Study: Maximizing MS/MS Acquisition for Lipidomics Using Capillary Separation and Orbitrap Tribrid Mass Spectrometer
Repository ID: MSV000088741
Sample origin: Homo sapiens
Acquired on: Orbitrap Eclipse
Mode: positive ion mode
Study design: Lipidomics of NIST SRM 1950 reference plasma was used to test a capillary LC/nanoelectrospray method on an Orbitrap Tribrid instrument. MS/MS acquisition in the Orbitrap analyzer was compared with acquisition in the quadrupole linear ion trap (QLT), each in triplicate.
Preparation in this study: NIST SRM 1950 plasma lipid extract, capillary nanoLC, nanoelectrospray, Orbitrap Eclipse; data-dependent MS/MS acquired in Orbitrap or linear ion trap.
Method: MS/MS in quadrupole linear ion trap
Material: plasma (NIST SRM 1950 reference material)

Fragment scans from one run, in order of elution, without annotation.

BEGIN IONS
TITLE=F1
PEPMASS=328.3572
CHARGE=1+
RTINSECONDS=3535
239.051 100
233.906 8
227.254 5
224.942 38
221.168 60
220.790 7
154.000 6
152.888 3
151.045 3
148.021 3
142.132 3
110.856 3
99.113 4
97.096 4
91.064 6
85.077 4
81.069 6
72.982 13
70.957 5
69.024 4
66.989 4
56.929 14
END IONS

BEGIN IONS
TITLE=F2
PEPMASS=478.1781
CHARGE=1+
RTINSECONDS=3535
371.108 100
357.121 17
301.006 66
300.184 22
299.138 46
297.125 66
296.050 18
295.176 30
241.064 60
240.101 40
239.076 65
226.946 61
226.033 16
224.955 53
223.067 37
222.175 17
220.981 34
169.066 38
166.941 40
150.965 16
148.960 40
91.066 22
END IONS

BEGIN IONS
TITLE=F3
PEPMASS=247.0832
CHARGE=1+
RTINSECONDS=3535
229.178 14
228.866 13
224.098 100
219.118 25
204.945 26
187.058 28
176.982 23
173.061 19
162.933 22
159.102 15
156.911 14
148.858 28
145.094 15
134.989 20
131.010 13
119.135 16
114.967 33
109.065 14
99.996 20
81.021 15
69.020 16
57.010 24
END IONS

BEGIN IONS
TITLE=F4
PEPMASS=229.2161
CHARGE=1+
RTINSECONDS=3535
159.056 3
150.957 10
147.133 3
142.057 3
140.984 3
121.017 3
115.101 9
114.036 16
109.061 6
108.072 40
104.952 4
101.055 3
100.053 100
95.007 4
88.073 6
83.011 3
81.103 4
73.002 4
69.033 19
66.986 3
56.970 6
54.962 8
END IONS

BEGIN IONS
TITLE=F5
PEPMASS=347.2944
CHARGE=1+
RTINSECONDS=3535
329.760 11
328.932 10
304.055 14
301.271 10
269.257 10
252.730 10
249.135 14
224.018 100
209.098 11
203.017 21
195.081 11
109.051 9
107.979 11
100.132 17
99.039 17
97.017 11
95.105 15
91.016 10
89.118 11
86.919 12
71.075 11
56.935 12
END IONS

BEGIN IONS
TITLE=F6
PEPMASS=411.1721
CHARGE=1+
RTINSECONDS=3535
392.896 14
369.194 53
367.201 6
355.149 14
351.005 9
326.982 100
317.251 19
301.962 6
292.163 6
272.857 10
271.202 8
259.712 6
221.010 7
199.207 7
197.047 13
195.164 6
193.984 7
174.082 10
151.148 7
138.956 8
97.074 8
68.952 7
END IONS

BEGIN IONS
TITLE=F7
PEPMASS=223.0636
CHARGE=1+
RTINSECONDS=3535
208.982 4
197.116 4
146.971 5
123.124 3
109.046 4
104.985 32
99.072 3
97.107 2
95.045 4
81.099 33
78.979 14
69.025 4
56.898 4
54.953 100
END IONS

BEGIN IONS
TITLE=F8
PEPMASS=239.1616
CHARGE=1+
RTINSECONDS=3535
232.056 8
222.078 100
212.148 30
195.086 10
184.005 10
163.836 10
161.108 9
158.120 10
156.048 8
134.164 10
125.978 8
124.029 11
123.019 10
95.128 11
93.009 18
92.009 68
91.049 37
89.026 30
73.987 25
73.013 49
58.946 9
45.899 13
END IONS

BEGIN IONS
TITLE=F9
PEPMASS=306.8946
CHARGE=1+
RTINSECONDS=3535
289.087 7
288.778 6
279.137 5
272.204 5
271.271 6
263.330 9
249.942 5
229.013 5
225.283 5
213.071 50
197.128 5
165.945 9
151.040 6
148.875 7
124.920 7
121.000 100
115.055 6
104.967 5
101.012 6
99.013 19
91.052 10
58.921 13
END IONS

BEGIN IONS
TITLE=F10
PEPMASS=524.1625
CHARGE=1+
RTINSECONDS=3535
506.083 35
435.796 33
429.107 100
420.275 41
361.237 70
359.283 68
358.897 91
342.957 51
341.132 86
334.257 43
326.194 72
322.104 42
300.012 36
299.194 76
287.160 39
263.222 64
228.229 40
177.922 46
148.970 33
112.012 33
104.006 36
84.112 32
END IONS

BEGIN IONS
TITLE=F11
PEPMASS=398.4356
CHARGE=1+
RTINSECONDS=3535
353.261 19
345.048 32
317.035 21
304.266 20
288.089 21
285.248 14
269.862 17
267.164 13
259.782 25
253.999 34
250.118 27
214.890 19
213.976 19
198.037 21
182.075 20
169.142 17
142.150 20
113.006 13
111.075 30
85.044 50
82.963 29
56.952 100
END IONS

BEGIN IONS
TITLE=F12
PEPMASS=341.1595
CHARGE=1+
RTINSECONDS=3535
325.007 25
323.016 2
268.927 4
195.119 2
124.849 3
117.006 3
111.076 2
109.014 2
99.019 100
91.072 64
85.035 3
81.043 5
73.001 65
56.959 3
54.924 13
END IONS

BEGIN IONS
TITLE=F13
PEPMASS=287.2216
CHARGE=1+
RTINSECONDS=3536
270.821 12
269.157 19
246.047 9
229.940 9
227.029 10
217.827 19
215.120 9
205.105 9
175.013 10
171.203 10
161.832 23
160.929 20
149.106 8
124.987 15
116.984 21
111.092 30
99.058 100
72.948 10
69.041 34
62.938 9
56.918 14
54.892 23
END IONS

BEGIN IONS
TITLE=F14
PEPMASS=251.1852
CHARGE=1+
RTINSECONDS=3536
235.106 76
234.201 22
229.126 11
228.790 10
224.066 28
209.065 12
195.959 55
191.063 10
164.179 15
154.083 22
151.871 13
150.978 11
150.007 34
148.970 31
147.097 15
140.050 17
121.008 13
101.044 23
98.951 25
96.036 10
58.947 100
56.984 63
END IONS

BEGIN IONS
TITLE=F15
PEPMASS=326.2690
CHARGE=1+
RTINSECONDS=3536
280.888 4
239.150 6
221.234 5
182.993 28
179.130 5
175.099 5
165.002 6
123.111 6
121.011 20
117.014 14
109.918 5
99.026 5
94.924 5
88.880 6
87.059 5
86.030 8
84.996 10
71.100 25
69.065 7
58.977 100
57.011 33
55.010 4
END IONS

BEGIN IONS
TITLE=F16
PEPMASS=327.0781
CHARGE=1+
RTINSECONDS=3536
310.061 8
239.090 95
237.876 5
234.060 8
232.902 6
230.103 3
229.139 4
225.062 33
221.010 100
214.056 5
212.091 4
180.968 5
174.985 4
166.886 4
152.974 4
148.955 4
111.044 4
98.907 22
90.950 9
72.921 5
71.099 5
56.921 4
END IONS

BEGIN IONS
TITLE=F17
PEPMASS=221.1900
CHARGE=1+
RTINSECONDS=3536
206.991 3
203.123 3
179.158 4
175.090 2
164.996 2
161.016 4
151.008 3
143.009 2
137.061 4
133.028 2
121.050 2
104.997 4
94.986 9
93.060 2
91.055 98
81.060 2
76.977 2
74.981 5
72.971 100
56.961 2
END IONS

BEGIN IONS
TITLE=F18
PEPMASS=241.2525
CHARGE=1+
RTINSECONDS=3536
223.149 95
213.203 27
183.989 21
156.990 39
141.134 22
123.130 32
113.042 29
111.106 21
109.093 34
106.985 21
105.033 55
97.069 30
95.039 44
93.001 49
85.004 30
82.966 60
80.943 57
72.940 24
70.925 23
68.914 100
56.963 55
54.907 42
END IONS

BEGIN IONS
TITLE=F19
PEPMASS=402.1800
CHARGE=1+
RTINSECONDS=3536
387.439 23
347.858 33
302.148 35
299.904 52
298.251 71
297.861 30
242.273 25
241.923 23
241.045 33
240.092 45
228.091 92
227.065 84
226.031 26
225.039 39
223.138 43
203.100 23
167.201 29
148.934 100
101.019 33
84.884 26
70.939 66
56.959 71
END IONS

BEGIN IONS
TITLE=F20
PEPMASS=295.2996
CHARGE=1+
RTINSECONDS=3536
226.938 15
225.017 100
91.104 20
72.998 22
END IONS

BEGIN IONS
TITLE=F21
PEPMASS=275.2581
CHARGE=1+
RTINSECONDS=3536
257.184 100
229.206 29
218.970 20
203.116 24
201.158 77
193.105 37
186.998 49
160.963 22
145.049 26
136.824 29
121.109 30
113.086 24
109.135 33
95.020 59
92.969 32
89.067 20
85.036 21
72.920 23
70.989 45
68.927 20
58.937 22
57.000 56
END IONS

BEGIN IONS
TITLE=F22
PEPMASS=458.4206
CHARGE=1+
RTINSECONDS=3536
428.515 10
422.468 14
387.019 19
354.988 8
350.188 11
345.110 24
342.095 18
340.964 15
310.133 16
303.848 9
258.036 11
253.970 16
213.804 9
211.898 9
203.101 70
202.007 7
154.971 10
153.007 10
129.139 9
127.054 100
109.071 9
67.006 9
END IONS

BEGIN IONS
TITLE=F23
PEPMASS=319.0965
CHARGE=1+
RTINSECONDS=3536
308.841 12
301.365 9
260.748 6
255.051 7
225.232 5
224.880 11
209.085 12
161.102 5
157.150 6
135.014 9
132.981 6
121.011 56
119.085 5
113.126 12
108.975 9
100.916 6
99.023 100
91.002 7
86.076 9
74.918 10
68.903 8
56.942 5
END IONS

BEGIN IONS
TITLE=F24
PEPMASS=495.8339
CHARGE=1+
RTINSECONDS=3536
486.898 21
479.243 43
478.714 100
460.660 40
445.950 23
442.509 19
429.760 18
428.385 22
408.954 19
398.177 25
380.919 17
357.009 17
339.034 20
335.232 20
313.299 19
298.260 29
281.130 20
270.885 28
263.184 17
212.012 25
189.131 18
129.082 22
END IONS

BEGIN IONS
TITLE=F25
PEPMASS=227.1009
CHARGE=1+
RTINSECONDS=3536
209.114 6
149.189 3
123.117 3
120.979 4
109.101 3
83.042 55
73.005 23
69.032 3
57.013 3
54.994 100
END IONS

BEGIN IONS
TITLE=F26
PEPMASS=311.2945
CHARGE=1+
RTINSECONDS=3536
238.972 100
227.018 6
224.984 43
221.071 70
210.954 2
111.089 3
102.009 2
101.049 2
97.031 4
95.061 2
91.036 17
83.107 5
73.032 17
70.992 3
69.035 7
58.966 2
57.005 7
54.999 2
END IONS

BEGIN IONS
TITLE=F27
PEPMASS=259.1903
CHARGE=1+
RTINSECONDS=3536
242.086 14
221.868 5
218.201 6
214.075 7
203.921 6
200.057 6
161.076 6
159.816 7
156.855 10
129.080 10
126.133 6
113.064 100
110.996 10
109.048 6
105.971 6
105.085 6
91.087 7
85.958 9
82.950 6
82.078 6
68.951 8
56.922 8
END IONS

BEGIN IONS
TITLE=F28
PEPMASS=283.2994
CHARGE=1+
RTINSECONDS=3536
267.154 2
265.984 4
207.201 2
143.098 100
142.062 98
89.054 23
87.985 55
83.046 3
72.947 3
57.008 5
54.991 16
END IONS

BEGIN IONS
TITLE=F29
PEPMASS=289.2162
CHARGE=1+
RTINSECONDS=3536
271.069 17
242.963 15
228.925 17
214.970 15
191.208 24
189.050 20
175.081 17
154.865 17
142.931 12
124.984 22
123.154 29
105.141 16
100.868 11
98.987 100
97.047 14
92.981 17
91.066 15
83.060 19
80.998 13
71.020 31
57.009 25
54.898 20
END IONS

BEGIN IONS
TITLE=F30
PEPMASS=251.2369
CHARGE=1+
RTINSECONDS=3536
233.052 14
195.045 3
177.085 2
174.993 3
163.041 4
153.027 8
148.964 27
135.113 3
119.937 9
119.074 2
109.021 4
104.998 3
98.982 18
95.043 14
71.045 2
69.089 2
59.008 100
57.016 9
END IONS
